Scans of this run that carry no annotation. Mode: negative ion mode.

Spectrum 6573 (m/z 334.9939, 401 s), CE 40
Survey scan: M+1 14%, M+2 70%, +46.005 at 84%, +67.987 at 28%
<pre>
mz:92.9956 ab:6
mz:108.9905 ab:5
mz:116.9957 ab:5
mz:140.9962 ab:5
mz:142.9932 ab:4
mz:166.9930 ab:4
mz:170.9876 ab:4
mz:177.0201 ab:4
mz:178.9942 ab:11
mz:186.9996 ab:4
mz:190.9939 ab:8
mz:199.0000 ab:7
mz:202.9938 ab:4
mz:204.9922 ab:6
mz:211.0001 ab:6
mz:213.8899 ab:54
mz:216.9888 ab:17
mz:218.9890 ab:6
mz:226.9913 ab:16
mz:228.9890 ab:44
mz:231.0078 ab:6
mz:240.9911 ab:6
mz:244.9875 ab:12
mz:246.9991 ab:19
mz:248.9993 ab:12
mz:254.9887 ab:6
mz:264.9934 ab:13
mz:266.9848 ab:65
mz:274.9928 ab:23
mz:278.9890 ab:4
mz:286.9973 ab:9
mz:294.9863 ab:66
mz:301.0059 ab:12
mz:307.0036 ab:3
mz:314.9930 ab:100
mz:317.2124 ab:4
</pre>

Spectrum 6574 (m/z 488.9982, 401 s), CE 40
<pre>
mz:57.0336 ab:27
mz:59.0131 ab:19
mz:69.0214 ab:13
mz:105.0696 ab:17
mz:112.9856 ab:34
mz:148.9561 ab:80
mz:211.1343 ab:18
mz:216.9465 ab:25
mz:240.9894 ab:14
mz:250.9937 ab:16
mz:272.9984 ab:18
mz:284.9348 ab:37
mz:287.0203 ab:21
mz:300.9957 ab:100
mz:312.9950 ab:17
mz:314.9885 ab:24
mz:338.9922 ab:16
mz:340.9885 ab:21
mz:342.9847 ab:20
mz:359.0047 ab:20
mz:360.9976 ab:22
mz:362.9936 ab:19
mz:363.1266 ab:15
mz:368.9924 ab:22
mz:388.9857 ab:29
mz:400.9977 ab:16
mz:408.9993 ab:50
mz:428.9881 ab:82
mz:444.6904 ab:15
mz:449.0006 ab:81
mz:467.0179 ab:15
mz:468.9992 ab:81
</pre>

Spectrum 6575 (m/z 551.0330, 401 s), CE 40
<pre>
mz:51.0510 ab:20
mz:102.0399 ab:22
mz:112.9853 ab:37
mz:125.0969 ab:24
mz:129.8935 ab:23
mz:300.9720 ab:100
mz:301.0160 ab:69
mz:326.9928 ab:64
mz:346.9955 ab:48
mz:347.1885 ab:48
mz:367.0007 ab:53
mz:387.0073 ab:50
mz:407.0146 ab:33
mz:450.9933 ab:32
mz:471.0064 ab:24
mz:490.9997 ab:42
mz:511.0061 ab:35
mz:531.0098 ab:45
</pre>

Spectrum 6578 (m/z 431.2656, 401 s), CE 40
<pre>
mz:71.9016 ab:9
mz:92.9953 ab:12
mz:114.9885 ab:8
mz:130.9830 ab:16
mz:140.9957 ab:9
mz:158.9794 ab:28
mz:226.9685 ab:23
mz:228.9913 ab:10
mz:240.9909 ab:13
mz:262.9931 ab:10
mz:264.9928 ab:21
mz:266.9885 ab:12
mz:276.9923 ab:11
mz:278.9882 ab:13
mz:283.0004 ab:18
mz:290.9908 ab:12
mz:300.9965 ab:12
mz:302.9909 ab:35
mz:304.9871 ab:9
mz:310.9969 ab:11
mz:311.2279 ab:26
mz:314.9896 ab:22
mz:316.9872 ab:10
mz:322.9967 ab:21
mz:324.9926 ab:14
mz:326.9897 ab:9
mz:330.9890 ab:34
mz:340.9877 ab:20
mz:342.9837 ab:14
mz:344.9807 ab:11
mz:346.9986 ab:10
mz:350.9851 ab:64
mz:362.9921 ab:14
mz:370.9906 ab:53
mz:390.9948 ab:100
mz:410.9921 ab:81
</pre>

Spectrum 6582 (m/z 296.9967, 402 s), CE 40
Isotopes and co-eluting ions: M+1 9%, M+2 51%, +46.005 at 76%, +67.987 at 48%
<pre>
mz:68.9949 ab:1
mz:69.0381 ab:1
mz:87.8643 ab:1
mz:102.9559 ab:1
mz:108.9908 ab:1
mz:116.9953 ab:2
mz:132.9813 ab:1
mz:140.9964 ab:4
mz:149.0105 ab:5
mz:160.9767 ab:2
mz:161.0028 ab:1
mz:178.9941 ab:3
mz:180.9910 ab:2
mz:188.9981 ab:2
mz:190.9915 ab:6
mz:206.9884 ab:2
mz:209.0044 ab:3
mz:211.0008 ab:2
mz:214.1880 ab:5
mz:214.2140 ab:13
mz:216.9922 ab:2
mz:226.9956 ab:3
mz:228.9651 ab:2
mz:228.9886 ab:30
mz:230.9876 ab:2
mz:237.0005 ab:4
mz:240.9921 ab:3
mz:247.0014 ab:2
mz:248.9953 ab:18
mz:253.0541 ab:5
mz:256.9828 ab:39
mz:264.9866 ab:2
mz:268.9857 ab:3
mz:276.9889 ab:37
mz:279.1992 ab:3
mz:296.9960 ab:100
</pre>

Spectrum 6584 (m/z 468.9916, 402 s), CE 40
<pre>
mz:68.9948 ab:19
mz:92.9951 ab:18
mz:96.9596 ab:12
mz:112.9857 ab:45
mz:116.9953 ab:14
mz:214.1765 ab:100
mz:214.2033 ab:76
mz:245.8428 ab:12
mz:264.9936 ab:36
mz:265.1423 ab:61
mz:266.9890 ab:23
mz:276.9953 ab:19
mz:278.9903 ab:22
mz:284.9989 ab:19
mz:290.9907 ab:15
mz:301.0021 ab:48
mz:302.9897 ab:29
mz:305.0054 ab:23
mz:312.9953 ab:25
mz:314.9899 ab:27
mz:320.9982 ab:22
mz:325.0155 ab:15
mz:333.1344 ab:23
mz:339.0008 ab:12
mz:340.9896 ab:25
mz:345.0177 ab:16
mz:348.9983 ab:25
mz:352.9896 ab:16
mz:359.9838 ab:14
mz:360.9988 ab:16
mz:364.9863 ab:20
mz:368.9916 ab:21
mz:388.9961 ab:44
mz:408.9926 ab:72
mz:428.9980 ab:71
mz:449.0056 ab:89
</pre>

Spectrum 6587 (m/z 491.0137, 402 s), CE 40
<pre>
mz:78.9583 ab:23
mz:92.9948 ab:21
mz:112.9850 ab:27
mz:118.0856 ab:18
mz:159.1152 ab:17
mz:215.1085 ab:16
mz:218.9868 ab:22
mz:252.9908 ab:21
mz:264.9926 ab:19
mz:276.9925 ab:25
mz:283.0055 ab:18
mz:300.9846 ab:100
mz:314.9890 ab:40
mz:316.6846 ab:20
mz:324.9973 ab:18
mz:340.9882 ab:21
mz:342.9894 ab:35
mz:350.9930 ab:27
mz:362.9969 ab:27
mz:364.9888 ab:37
mz:366.9865 ab:30
mz:370.9881 ab:33
mz:382.9947 ab:32
mz:390.9942 ab:32
mz:402.9858 ab:30
mz:410.9919 ab:43
mz:430.9915 ab:58
mz:451.0023 ab:58
mz:471.0095 ab:88
</pre>

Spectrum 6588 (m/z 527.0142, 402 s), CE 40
<pre>
mz:78.9177 ab:34
mz:80.9157 ab:31
mz:84.9899 ab:3
mz:92.9946 ab:3
mz:112.9849 ab:3
mz:117.9838 ab:2
mz:124.9668 ab:100
mz:128.9965 ab:2
mz:165.9936 ab:50
mz:215.2499 ab:17
mz:238.1662 ab:2
mz:266.8733 ab:2
mz:279.9238 ab:3
mz:292.1544 ab:2
mz:293.8427 ab:5
mz:300.9995 ab:7
mz:350.9929 ab:2
mz:359.8358 ab:6
mz:364.2595 ab:2
mz:382.9984 ab:3
mz:426.9952 ab:4
mz:447.0015 ab:3
mz:466.9859 ab:5
mz:487.0043 ab:5
mz:507.0078 ab:4
</pre>

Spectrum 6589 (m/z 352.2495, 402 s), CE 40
<pre>
mz:85.9321 ab:1
mz:137.0973 ab:2
mz:148.9579 ab:2
mz:215.1950 ab:2
mz:215.2269 ab:5
mz:215.2675 ab:5
mz:216.9448 ab:2
mz:263.2402 ab:3
mz:266.9913 ab:2
mz:291.2333 ab:9
mz:291.9906 ab:3
mz:301.0075 ab:2
mz:307.2331 ab:6
mz:311.9990 ab:3
mz:324.2581 ab:2
mz:331.9890 ab:2
mz:332.0213 ab:1
mz:332.9854 ab:2
mz:334.2453 ab:2
mz:335.2230 ab:9
mz:352.2506 ab:100
</pre>

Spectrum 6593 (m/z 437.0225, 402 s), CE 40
<pre>
mz:68.9950 ab:7
mz:92.9951 ab:8
mz:152.9963 ab:7
mz:164.9283 ab:23
mz:174.9581 ab:8
mz:214.7517 ab:52
mz:216.9912 ab:10
mz:225.1511 ab:12
mz:232.9161 ab:10
mz:240.9919 ab:16
mz:252.9926 ab:19
mz:266.9887 ab:9
mz:269.0069 ab:9
mz:272.9995 ab:16
mz:288.9933 ab:17
mz:290.9908 ab:25
mz:293.0051 ab:12
mz:300.9836 ab:14
mz:302.9914 ab:11
mz:306.9838 ab:10
mz:308.9985 ab:12
mz:313.0105 ab:8
mz:316.9907 ab:20
mz:326.9901 ab:12
mz:328.9874 ab:10
mz:336.9976 ab:25
mz:340.9852 ab:7
mz:345.1424 ab:11
mz:350.9977 ab:7
mz:356.9903 ab:33
mz:368.9872 ab:8
mz:369.2281 ab:100
mz:376.9942 ab:55
mz:391.1452 ab:66
mz:396.9997 ab:64
mz:416.9919 ab:64
</pre>

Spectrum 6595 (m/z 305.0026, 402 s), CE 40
<pre>
mz:68.9951 ab:6
mz:92.9951 ab:4
mz:118.9651 ab:15
mz:135.0820 ab:4
mz:140.9955 ab:3
mz:146.9603 ab:66
mz:154.9931 ab:5
mz:160.9773 ab:4
mz:174.9306 ab:3
mz:174.9554 ab:100
mz:178.9915 ab:13
mz:190.9940 ab:5
mz:197.0035 ab:3
mz:199.0000 ab:3
mz:214.9957 ab:5
mz:216.0580 ab:19
mz:216.9885 ab:21
mz:217.0069 ab:5
mz:224.9977 ab:5
mz:228.9917 ab:7
mz:235.0008 ab:2
mz:236.9974 ab:3
mz:237.1534 ab:2
mz:238.9968 ab:3
mz:240.9911 ab:3
mz:244.9871 ab:14
mz:245.0080 ab:7
mz:255.0095 ab:4
mz:256.9882 ab:11
mz:264.9934 ab:51
mz:265.0230 ab:3
mz:276.9922 ab:4
mz:284.9961 ab:40
mz:287.1661 ab:4
mz:300.9747 ab:4
mz:301.0092 ab:3
</pre>

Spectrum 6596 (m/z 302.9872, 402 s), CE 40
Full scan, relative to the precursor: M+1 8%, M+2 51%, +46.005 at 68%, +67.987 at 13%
<pre>
mz:60.0790 ab:3
mz:92.9896 ab:3
mz:92.9947 ab:16
mz:108.9901 ab:4
mz:112.9853 ab:4
mz:116.9960 ab:14
mz:138.9294 ab:4
mz:140.9962 ab:5
mz:142.9921 ab:4
mz:154.9938 ab:13
mz:163.1145 ab:3
mz:166.9256 ab:9
mz:166.9921 ab:16
mz:178.9934 ab:6
mz:186.9996 ab:4
mz:194.9891 ab:5
mz:195.0082 ab:4
mz:202.9940 ab:4
mz:204.9911 ab:7
mz:214.9921 ab:19
mz:215.0547 ab:39
mz:216.9888 ab:70
mz:223.0014 ab:6
mz:235.0018 ab:15
mz:236.9975 ab:6
mz:242.9908 ab:16
mz:252.9920 ab:9
mz:254.9897 ab:37
mz:262.9921 ab:37
mz:282.9861 ab:100
mz:300.9766 ab:8
</pre>

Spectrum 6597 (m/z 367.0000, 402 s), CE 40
<pre>
mz:68.9953 ab:9
mz:92.9949 ab:11
mz:108.9903 ab:7
mz:116.9952 ab:7
mz:137.0979 ab:7
mz:163.0774 ab:8
mz:166.9933 ab:6
mz:178.9932 ab:7
mz:190.9938 ab:8
mz:202.9943 ab:10
mz:214.8182 ab:18
mz:214.8440 ab:49
mz:216.9914 ab:9
mz:223.0002 ab:8
mz:228.9913 ab:7
mz:229.8382 ab:6
mz:238.9936 ab:12
mz:240.9888 ab:37
mz:250.9958 ab:8
mz:252.9921 ab:7
mz:259.0020 ab:14
mz:260.9990 ab:10
mz:266.9911 ab:14
mz:276.9934 ab:17
mz:278.9908 ab:36
mz:286.9984 ab:18
mz:290.9905 ab:18
mz:298.9987 ab:18
mz:300.9731 ab:12
mz:306.9872 ab:56
mz:316.9883 ab:11
mz:318.9846 ab:10
mz:326.9937 ab:91
mz:329.1754 ab:9
mz:338.9918 ab:12
mz:346.9993 ab:100
</pre>

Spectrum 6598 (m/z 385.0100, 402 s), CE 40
<pre>
mz:112.9844 ab:100
mz:180.9724 ab:14
mz:248.9601 ab:14
mz:276.9938 ab:2
mz:278.9903 ab:3
mz:324.9892 ab:4
mz:344.9882 ab:4
mz:364.9943 ab:7
</pre>

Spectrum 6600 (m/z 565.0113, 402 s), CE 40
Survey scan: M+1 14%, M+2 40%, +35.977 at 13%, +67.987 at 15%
<pre>
mz:89.0235 ab:41
mz:112.9848 ab:25
mz:157.0123 ab:49
mz:195.0497 ab:24
mz:260.7086 ab:21
mz:287.9524 ab:25
mz:320.9994 ab:30
mz:341.0057 ab:42
mz:361.0106 ab:44
mz:375.9938 ab:24
mz:465.0140 ab:27
mz:525.0127 ab:46
mz:545.0026 ab:47
mz:565.0070 ab:100
</pre>

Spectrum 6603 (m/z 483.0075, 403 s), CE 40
<pre>
mz:92.9951 ab:27
mz:216.9897 ab:20
mz:228.9919 ab:22
mz:238.9970 ab:21
mz:240.9916 ab:34
mz:259.0025 ab:20
mz:290.9896 ab:28
mz:300.9662 ab:22
mz:301.0018 ab:29
mz:314.9895 ab:22
mz:326.9911 ab:29
mz:334.9972 ab:20
mz:347.1865 ab:33
mz:352.9887 ab:26
mz:358.9955 ab:33
mz:362.9953 ab:33
mz:374.9940 ab:38
mz:382.9992 ab:52
mz:402.9933 ab:91
mz:422.9959 ab:85
mz:443.0016 ab:69
mz:463.0085 ab:100
</pre>

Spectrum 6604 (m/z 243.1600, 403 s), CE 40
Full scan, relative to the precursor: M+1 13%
<pre>
mz:118.9652 ab:12
mz:146.9602 ab:72
mz:160.9759 ab:3
mz:174.9554 ab:99
mz:181.1591 ab:33
mz:194.9877 ab:2
mz:202.9922 ab:4
mz:223.0014 ab:4
mz:225.1494 ab:55
mz:243.1600 ab:100
</pre>

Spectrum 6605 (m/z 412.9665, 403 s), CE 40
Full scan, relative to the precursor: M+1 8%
<pre>
mz:92.9958 ab:5
mz:108.9909 ab:6
mz:116.9954 ab:5
mz:118.9932 ab:10
mz:168.9886 ab:100
mz:216.8424 ab:7
mz:216.8680 ab:28
mz:216.9918 ab:5
mz:218.9855 ab:30
mz:226.9938 ab:6
mz:228.9912 ab:9
mz:240.9922 ab:11
mz:256.9852 ab:7
mz:264.9937 ab:13
mz:266.9884 ab:9
mz:273.0010 ab:5
mz:276.9944 ab:11
mz:278.9909 ab:15
mz:285.0002 ab:6
mz:292.9872 ab:6
mz:296.9988 ab:6
mz:300.9865 ab:11
mz:302.9921 ab:12
mz:304.9899 ab:8
mz:306.9887 ab:12
mz:312.9974 ab:22
mz:322.9959 ab:5
mz:324.9976 ab:14
mz:326.9904 ab:9
mz:328.9873 ab:6
mz:333.0039 ab:20
mz:348.9955 ab:6
mz:352.9937 ab:52
mz:368.9769 ab:82
mz:372.9995 ab:33
mz:392.9973 ab:47
</pre>

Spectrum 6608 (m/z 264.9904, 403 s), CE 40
<pre>
mz:59.0130 ab:2
mz:79.9566 ab:3
mz:96.9589 ab:36
mz:112.9857 ab:3
mz:116.9957 ab:2
mz:128.9960 ab:3
mz:166.9938 ab:2
mz:169.1245 ab:3
mz:176.9979 ab:3
mz:178.9918 ab:16
mz:194.9879 ab:2
mz:197.0043 ab:3
mz:197.1541 ab:48
mz:204.9930 ab:4
mz:205.0117 ab:2
mz:214.9945 ab:4
mz:215.1065 ab:3
mz:216.9888 ab:42
mz:217.1205 ab:16
mz:221.1543 ab:15
mz:224.9962 ab:6
mz:235.1358 ab:2
mz:237.1470 ab:21
mz:244.9872 ab:33
mz:245.0108 ab:4
mz:247.0978 ab:2
mz:249.1103 ab:6
mz:251.1292 ab:5
mz:264.9886 ab:100
</pre>

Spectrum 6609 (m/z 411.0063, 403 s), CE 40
<pre>
mz:68.9950 ab:9
mz:92.9954 ab:10
mz:112.9855 ab:8
mz:116.9965 ab:8
mz:118.9927 ab:11
mz:130.9931 ab:9
mz:162.9849 ab:9
mz:171.1039 ab:12
mz:193.0856 ab:12
mz:213.7906 ab:20
mz:213.8163 ab:99
mz:214.9936 ab:9
mz:223.0020 ab:10
mz:238.9942 ab:8
mz:252.9923 ab:9
mz:262.9960 ab:14
mz:264.9934 ab:30
mz:278.9889 ab:15
mz:283.0022 ab:14
mz:284.9989 ab:12
mz:290.9910 ab:11
mz:300.9857 ab:36
mz:302.9909 ab:59
mz:304.9860 ab:10
mz:308.2987 ab:8
mz:310.9983 ab:14
mz:322.9985 ab:19
mz:330.9891 ab:50
mz:340.9870 ab:14
mz:342.9867 ab:12
mz:343.2511 ab:38
mz:350.9940 ab:89
mz:356.6700 ab:8
mz:362.9947 ab:8
mz:370.9930 ab:79
mz:390.9968 ab:100
</pre>

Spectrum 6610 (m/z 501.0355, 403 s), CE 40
<pre>
mz:57.0337 ab:13
mz:214.2391 ab:11
mz:214.2643 ab:100
mz:228.9640 ab:6
mz:276.9915 ab:14
mz:290.9899 ab:19
mz:296.9986 ab:8
mz:300.9966 ab:26
mz:317.0060 ab:10
mz:334.9938 ab:8
mz:352.9901 ab:8
mz:357.0212 ab:9
mz:360.9982 ab:8
mz:380.9977 ab:12
mz:396.9907 ab:7
mz:400.9970 ab:10
mz:421.0001 ab:22
mz:440.9987 ab:21
mz:460.9964 ab:32
mz:481.0012 ab:33
</pre>

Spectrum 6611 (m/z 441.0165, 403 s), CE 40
<pre>
mz:55.9310 ab:9
mz:67.0061 ab:7
mz:85.0654 ab:9
mz:94.9944 ab:8
mz:110.9755 ab:18
mz:116.9953 ab:11
mz:142.9919 ab:10
mz:146.9607 ab:67
mz:154.9931 ab:9
mz:174.9553 ab:90
mz:178.9946 ab:10
mz:179.0130 ab:8
mz:214.2337 ab:44
mz:214.2742 ab:30
mz:228.9923 ab:19
mz:264.9932 ab:25
mz:266.9889 ab:19
mz:276.9943 ab:9
mz:292.9868 ab:11
mz:300.9899 ab:27
mz:302.9895 ab:16
mz:304.9149 ab:100
mz:312.9945 ab:23
mz:314.9909 ab:39
mz:316.9858 ab:20
mz:320.9975 ab:19
mz:333.0001 ab:14
mz:340.9948 ab:19
mz:343.2669 ab:22
mz:352.9893 ab:40
mz:361.0010 ab:28
mz:372.9902 ab:10
mz:380.9913 ab:52
mz:400.9959 ab:69
mz:421.0009 ab:62
</pre>

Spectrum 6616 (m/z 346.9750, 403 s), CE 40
<pre>
mz:85.9503 ab:4
mz:92.9947 ab:5
mz:116.9959 ab:8
mz:118.9932 ab:4
mz:130.9928 ab:15
mz:166.9952 ab:5
mz:178.9935 ab:7
mz:180.9880 ab:23
mz:190.9932 ab:9
mz:202.9934 ab:6
mz:211.0007 ab:7
mz:218.9893 ab:5
mz:223.0014 ab:5
mz:228.9906 ab:5
mz:230.9854 ab:19
mz:238.9953 ab:17
mz:240.9886 ab:46
mz:259.0018 ab:16
mz:260.9988 ab:8
mz:266.9896 ab:10
mz:276.9915 ab:9
mz:278.9904 ab:53
mz:280.9828 ab:72
mz:286.9977 ab:17
mz:290.9901 ab:5
mz:298.9969 ab:15
mz:300.9928 ab:21
mz:303.1974 ab:9
mz:306.9861 ab:100
mz:319.1908 ab:6
mz:326.9934 ab:81
</pre>

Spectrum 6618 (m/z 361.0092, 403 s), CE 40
<pre>
mz:68.9950 ab:4
mz:89.0232 ab:15
mz:92.9954 ab:6
mz:112.9853 ab:6
mz:116.9959 ab:4
mz:157.0132 ab:14
mz:204.9917 ab:6
mz:214.9952 ab:4
mz:216.8942 ab:4
mz:216.9195 ab:16
mz:216.9906 ab:6
mz:220.1493 ab:10
mz:221.1318 ab:5
mz:221.1539 ab:32
mz:224.9988 ab:5
mz:226.9933 ab:3
mz:228.9911 ab:5
mz:233.0059 ab:5
mz:236.1052 ab:27
mz:247.2058 ab:11
mz:250.9949 ab:4
mz:252.9933 ab:20
mz:254.9854 ab:25
mz:264.9935 ab:7
mz:266.9886 ab:5
mz:272.9951 ab:19
mz:280.9889 ab:19
mz:290.9850 ab:17
mz:292.9872 ab:6
mz:293.1771 ab:20
mz:294.9857 ab:5
mz:300.9963 ab:42
mz:312.9924 ab:4
mz:320.9966 ab:33
mz:340.9931 ab:56
mz:361.0051 ab:100
</pre>

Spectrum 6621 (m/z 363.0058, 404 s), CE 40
<pre>
mz:59.0131 ab:4
mz:112.9854 ab:4
mz:114.9890 ab:10
mz:130.9826 ab:35
mz:142.9931 ab:6
mz:158.9776 ab:69
mz:178.9937 ab:7
mz:190.9951 ab:6
mz:197.0361 ab:4
mz:214.9947 ab:6
mz:216.9911 ab:5
mz:226.9688 ab:28
mz:226.9933 ab:7
mz:228.9923 ab:10
mz:235.0009 ab:7
mz:247.0027 ab:5
mz:252.9904 ab:6
mz:254.9887 ab:4
mz:256.9880 ab:12
mz:262.9970 ab:13
mz:266.9896 ab:10
mz:273.0000 ab:5
mz:274.9958 ab:6
mz:276.9941 ab:7
mz:278.9885 ab:5
mz:283.0010 ab:20
mz:284.3152 ab:4
mz:292.9887 ab:4
mz:294.9835 ab:5
mz:300.9937 ab:18
mz:302.9923 ab:58
mz:314.9938 ab:17
mz:322.9913 ab:62
mz:327.2223 ab:11
mz:342.9953 ab:50
mz:363.0021 ab:100
</pre>

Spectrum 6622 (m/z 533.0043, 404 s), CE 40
<pre>
mz:59.0131 ab:48
mz:62.9135 ab:14
mz:92.9953 ab:15
mz:112.9854 ab:20
mz:197.7973 ab:15
mz:276.9940 ab:20
mz:288.9916 ab:28
mz:300.9924 ab:42
mz:302.9896 ab:22
mz:308.9984 ab:19
mz:312.8194 ab:14
mz:329.0061 ab:17
mz:349.0126 ab:16
mz:413.0013 ab:24
mz:432.9975 ab:16
mz:452.9921 ab:29
mz:465.3112 ab:17
mz:473.0107 ab:28
mz:492.9955 ab:25
mz:513.0099 ab:43
mz:533.0039 ab:100
</pre>

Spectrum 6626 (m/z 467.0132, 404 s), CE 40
<pre>
mz:50.0568 ab:11
mz:78.9585 ab:19
mz:92.9950 ab:25
mz:96.9595 ab:32
mz:112.0195 ab:12
mz:116.9958 ab:14
mz:135.1616 ab:13
mz:152.9964 ab:17
mz:166.9941 ab:14
mz:204.9914 ab:21
mz:214.2463 ab:100
mz:214.2729 ab:84
mz:242.2836 ab:12
mz:244.9876 ab:17
mz:290.9900 ab:23
mz:294.9839 ab:13
mz:298.9969 ab:17
mz:300.9926 ab:67
mz:302.9875 ab:23
mz:326.9920 ab:15
mz:330.9881 ab:17
mz:338.9910 ab:34
mz:340.9889 ab:51
mz:346.9991 ab:19
mz:358.9956 ab:29
mz:366.9875 ab:26
mz:376.9908 ab:15
mz:378.9887 ab:22
mz:386.9968 ab:44
mz:406.9960 ab:46
mz:426.9983 ab:93
mz:446.9994 ab:92
</pre>

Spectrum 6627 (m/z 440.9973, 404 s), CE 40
<pre>
mz:85.0654 ab:7
mz:110.9752 ab:5
mz:142.9923 ab:6
mz:146.9601 ab:32
mz:163.0517 ab:5
mz:170.9882 ab:6
mz:174.9552 ab:49
mz:190.9928 ab:5
mz:202.9945 ab:6
mz:214.0612 ab:82
mz:214.9953 ab:7
mz:220.9823 ab:6
mz:228.9908 ab:9
mz:264.9916 ab:12
mz:266.9890 ab:12
mz:300.9932 ab:30
mz:302.9879 ab:10
mz:304.9148 ab:43
mz:312.9946 ab:17
mz:314.9868 ab:11
mz:316.9884 ab:17
mz:320.9990 ab:8
mz:332.9977 ab:8
mz:336.9927 ab:12
mz:340.9961 ab:11
mz:343.2672 ab:13
mz:350.9890 ab:8
mz:352.9880 ab:21
mz:356.9937 ab:6
mz:361.0012 ab:11
mz:380.9892 ab:30
mz:400.9948 ab:41
mz:420.9990 ab:40
mz:441.0031 ab:100
</pre>

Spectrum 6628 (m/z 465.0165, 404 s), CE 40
<pre>
mz:63.9672 ab:16
mz:78.9585 ab:25
mz:96.9592 ab:73
mz:109.9914 ab:14
mz:112.9852 ab:19
mz:152.9970 ab:32
mz:162.8059 ab:15
mz:228.9901 ab:25
mz:240.9916 ab:23
mz:252.9914 ab:24
mz:268.9875 ab:25
mz:276.9913 ab:22
mz:288.9939 ab:40
mz:290.9900 ab:46
mz:300.9801 ab:69
mz:301.0224 ab:26
mz:308.9960 ab:18
mz:318.9843 ab:25
mz:320.9984 ab:27
mz:324.9952 ab:26
mz:326.9883 ab:20
mz:340.9891 ab:24
mz:345.0003 ab:42
mz:351.2216 ab:18
mz:357.0001 ab:17
mz:364.9974 ab:51
mz:374.9996 ab:20
mz:376.9882 ab:46
mz:380.9976 ab:17
mz:384.9966 ab:65
mz:404.9298 ab:18
mz:404.9947 ab:67
mz:425.0020 ab:85
mz:444.9948 ab:100
</pre>

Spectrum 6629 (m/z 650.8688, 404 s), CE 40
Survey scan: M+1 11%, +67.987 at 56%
<pre>
mz:105.8716 ab:24
mz:174.9570 ab:54
mz:265.1924 ab:27
mz:276.0850 ab:26
mz:300.9657 ab:40
mz:301.0074 ab:100
mz:365.8426 ab:33
mz:544.3137 ab:26
</pre>

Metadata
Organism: Triticum aestivum
Instrument: Thermo Q Exactive HF-X Orbitrap
Run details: material: grain; extract: 80% methanol; strain: Zhoumai 22; method: negative polarity, C18; chromatography: Reversed phase; Thermo Hypersil GOLD C18 (100 x 2.1mm, 1.9um); cultivar: ZM22
Title: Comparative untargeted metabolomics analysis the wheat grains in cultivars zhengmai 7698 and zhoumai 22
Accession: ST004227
